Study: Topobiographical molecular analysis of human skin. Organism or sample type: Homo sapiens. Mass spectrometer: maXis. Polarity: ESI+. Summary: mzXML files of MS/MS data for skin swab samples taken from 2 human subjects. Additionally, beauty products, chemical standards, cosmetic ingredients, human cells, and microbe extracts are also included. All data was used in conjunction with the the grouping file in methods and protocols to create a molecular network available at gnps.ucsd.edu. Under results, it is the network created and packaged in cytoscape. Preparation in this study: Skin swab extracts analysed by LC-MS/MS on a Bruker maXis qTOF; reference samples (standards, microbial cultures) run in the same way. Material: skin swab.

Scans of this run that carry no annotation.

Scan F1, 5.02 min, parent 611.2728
105.066 | 564; 178.995 | 589; 197.012 | 692; 201.056 | 564; 212.123 | 538; 227.122 | 512; 228.131 | 615; 255.084 | 564; 267.150 | 999; 280.010 | 512; 298.075 | 564; 303.142 | 512; 309.167 | 538; 310.133 | 512; 321.186 | 589; 328.199 | 717; 333.900 | 512; 337.108 | 794; 356.042 | 512; 357.203 | 589; 402.212 | 512; 413.231 | 512; 423.197 | 641; 423.295 | 512; 425.146 | 538; 426.935 | 564; 434.245 | 512; 445.176 | 641; 451.254 | 512; 498.996 | 589; 557.350 | 589; 579.362 | 512; 594.877 | 666; 595.381 | 512; 608.349 | 948; 609.314 | 512

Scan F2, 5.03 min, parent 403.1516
121.024 | 527; 125.106 | 749; 149.023 | 611; 189.038 | 416; 202.067 | 527; 213.121 | 611; 233.074 | 583; 243.120 | 638; 265.172 | 555; 286.190 | 583; 294.117 | 694; 305.191 | 611; 311.124 | 583; 326.232 | 583; 330.014 | 694; 365.131 | 943; 365.179 | 611; 370.012 | 694; 374.273 | 583; 381.142 | 721; 383.094 | 527; 383.308 | 527; 396.162 | 527; 401.217 | 999; 401.264 | 527

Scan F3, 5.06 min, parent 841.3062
91.052 | 454; 117.068 | 799; 129.068 | 472; 141.093 | 418; 143.088 | 999; 145.107 | 545; 154.074 | 400; 165.065 | 400; 169.099 | 436; 170.107 | 563; 175.109 | 436; 191.102 | 454; 193.097 | 654; 199.102 | 400; 204.095 | 490; 205.113 | 672; 220.112 | 508; 222.061 | 418; 225.117 | 418; 237.148 | 436; 251.181 | 400; 261.169 | 400; 279.171 | 872; 281.151 | 418; 301.107 | 400; 309.153 | 545; 326.940 | 490; 361.165 | 436; 400.241 | 400; 421.194 | 708; 518.385 | 400; 541.243 | 472; 601.268 | 436; 672.284 | 454; 720.418 | 400; 737.617 | 472

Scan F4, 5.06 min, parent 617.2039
93.065 | 59; 147.087 | 80; 165.098 | 77; 176.152 | 59; 191.104 | 59; 209.113 | 77; 214.152 | 68; 225.043 | 62; 233.071 | 62; 261.108 | 83; 279.086 | 71; 279.203 | 80; 303.117 | 999; 303.189 | 62; 304.122 | 247; 322.115 | 62; 323.124 | 74; 329.191 | 149; 337.101 | 303; 338.106 | 125; 354.106 | 62; 355.120 | 80; 365.133 | 62; 368.996 | 59; 387.260 | 65; 393.152 | 65; 397.214 | 68; 410.238 | 68; 413.218 | 101; 414.223 | 62; 415.232 | 95; 427.231 | 71; 429.156 | 68; 445.239 | 62; 467.158 | 80; 583.324 | 116

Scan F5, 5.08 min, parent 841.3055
91.051 | 289; 109.065 | 565; 119.107 | 302; 131.082 | 289; 133.063 | 302; 143.085 | 604; 157.102 | 289; 162.100 | 381; 171.077 | 289; 179.085 | 525; 182.099 | 315; 199.110 | 315; 206.115 | 368; 207.117 | 289; 221.129 | 999; 280.182 | 342; 301.123 | 355; 302.191 | 381; 338.120 | 302; 339.196 | 473; 359.702 | 315; 395.925 | 342; 415.032 | 329; 421.207 | 342; 437.537 | 342; 441.242 | 329; 481.229 | 421; 482.900 | 368; 541.234 | 696; 617.664 | 302; 629.490 | 302; 679.396 | 342; 729.191 | 315; 807.527 | 315; 839.321 | 329; 839.401 | 315

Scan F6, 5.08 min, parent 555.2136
105.066 | 410; 115.056 | 426; 117.066 | 950; 118.072 | 360; 125.097 | 360; 131.084 | 459; 137.062 | 344; 139.039 | 360; 147.119 | 344; 149.061 | 360; 173.128 | 999; 174.132 | 360; 176.110 | 344; 177.122 | 344; 195.141 | 426; 201.070 | 442; 213.108 | 377; 214.146 | 377; 221.153 | 344; 244.126 | 344; 253.097 | 393; 255.125 | 410; 272.158 | 540; 273.196 | 410; 277.215 | 377; 279.189 | 344; 337.097 | 360; 361.212 | 377; 365.129 | 360; 373.216 | 410; 401.223 | 426; 490.699 | 393; 495.229 | 573; 521.346 | 491; 523.367 | 442; 528.994 | 442

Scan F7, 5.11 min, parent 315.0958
105.032 | 406; 106.034 | 47; 111.113 | 90; 149.058 | 999; 149.107 | 67; 150.059 | 160; 151.106 | 80; 177.087 | 150; 219.206 | 70; 233.216 | 73; 245.130 | 70; 254.063 | 70; 258.081 | 63; 261.221 | 73; 267.118 | 77; 269.152 | 70; 277.225 | 57; 283.123 | 83; 295.038 | 73; 295.093 | 73; 295.220 | 77; 308.203 | 73; 311.065 | 67; 313.164 | 153

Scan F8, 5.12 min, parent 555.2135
91.055 | 567; 95.084 | 675; 105.067 | 567; 107.084 | 567; 111.079 | 540; 112.087 | 567; 117.072 | 540; 131.084 | 864; 137.093 | 540; 139.074 | 540; 143.083 | 945; 144.089 | 567; 151.076 | 567; 160.992 | 540; 171.101 | 702; 173.129 | 648; 229.079 | 540; 231.135 | 540; 245.139 | 567; 247.201 | 567; 253.148 | 567; 261.112 | 540; 293.205 | 972; 294.867 | 540; 327.177 | 567; 329.183 | 594; 337.100 | 999; 367.146 | 810; 367.220 | 540; 407.135 | 810; 437.204 | 675; 463.765 | 729; 483.127 | 567; 486.327 | 675; 537.341 | 837; 538.401 | 729

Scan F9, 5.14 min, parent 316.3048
97.058 | 64; 104.053 | 73; 105.032 | 422; 119.083 | 62; 127.111 | 67; 132.081 | 64; 137.130 | 117; 138.133 | 76; 147.131 | 64; 149.058 | 999; 149.122 | 64; 150.061 | 211; 153.084 | 85; 156.109 | 70; 171.104 | 59; 173.118 | 64; 177.088 | 325; 181.122 | 64; 198.012 | 59; 205.059 | 62; 211.197 | 62; 216.031 | 85; 217.100 | 62; 228.943 | 70; 234.749 | 62; 235.243 | 62; 261.095 | 62; 261.259 | 88; 268.999 | 64; 279.231 | 193; 282.276 | 114; 286.293 | 67; 293.108 | 70; 297.070 | 62; 300.286 | 346; 311.079 | 67

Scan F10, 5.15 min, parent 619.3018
101.059 | 188; 107.089 | 79; 111.042 | 297; 129.054 | 150; 131.083 | 98; 183.102 | 79; 201.110 | 811; 202.112 | 225; 241.159 | 105; 259.168 | 90; 273.166 | 518; 276.178 | 86; 291.180 | 135; 303.121 | 86; 318.298 | 98; 319.184 | 83; 337.229 | 285; 342.661 | 86; 365.133 | 131; 366.131 | 79; 401.064 | 83; 401.215 | 999; 402.213 | 304; 428.180 | 79; 473.276 | 222; 474.277 | 195; 480.256 | 90; 481.948 | 83; 529.265 | 116; 555.305 | 86; 565.320 | 90; 583.276 | 90; 599.336 | 131; 601.321 | 800; 602.328 | 165; 603.315 | 135

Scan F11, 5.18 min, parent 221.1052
91.050 | 70; 103.040 | 64; 105.032 | 964; 106.036 | 75; 107.035 | 59; 116.047 | 62; 135.038 | 51; 145.059 | 59; 154.993 | 59; 163.073 | 999; 164.075 | 105; 165.078 | 51; 201.113 | 54

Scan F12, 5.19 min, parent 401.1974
101.059 | 184; 111.042 | 381; 129.052 | 138; 183.101 | 70; 201.110 | 999; 202.114 | 98; 255.156 | 128; 273.168 | 445
